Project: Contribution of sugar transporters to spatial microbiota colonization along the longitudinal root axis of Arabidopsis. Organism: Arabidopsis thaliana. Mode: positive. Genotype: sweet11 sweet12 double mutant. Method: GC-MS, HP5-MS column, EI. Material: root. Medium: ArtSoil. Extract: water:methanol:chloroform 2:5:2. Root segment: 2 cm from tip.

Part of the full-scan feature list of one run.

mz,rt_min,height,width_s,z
371.0,23.70,1.5e3,2,1
504.1,23.70,3.0e3,2,-
415.0,23.70,2.9e3,3,1
279.0,23.70,1.4e3,3,-
265.9,23.70,1.1e3,8,-
295.1,23.71,8.5e3,3,1
503.1,23.71,5.2e3,3,-
324.9,23.71,2.0e3,4,-
398.9,23.71,1.1e3,3,-
401.0,23.71,2.5e3,3,1
505.1,23.71,2.3e3,3,-
112.1,23.91,1.3e3,4,-
177.1,23.92,7.8e3,3,-
189.1,23.92,6.1e3,2,-
157.1,23.92,5.7e3,2,-
229.1,23.92,3.5e3,2,-
205.1,23.92,3.1e3,4,-
82.0,23.92,2.6e3,4,-
234.2,23.92,2.4e3,2,-
104.0,23.92,1.8e3,4,-
60.9,23.92,1.5e3,6,-
98.0,23.92,1.5e3,7,-
154.0,23.92,1.3e3,7,-
188.0,23.92,1.2e3,3,-
120.0,23.92,9.3e3,2,-
173.1,23.92,8.5e3,2,-
111.1,23.92,7.8e3,2,-
137.1,23.92,4.8e3,2,-
108.1,23.92,4.0e3,3,-
185.1,23.92,3.9e3,2,-
122.1,23.92,3.7e3,2,-
197.1,23.92,3.7e3,3,-
144.1,23.92,3.5e3,2,-
169.0,23.92,3.5e3,3,-
94.0,23.92,3.3e3,3,-
156.0,23.92,2.9e3,5,-
219.1,23.92,2.8e3,3,-
368.3,23.92,2.7e3,2,1
274.2,23.92,2.7e3,2,-
172.0,23.92,2.5e3,2,-
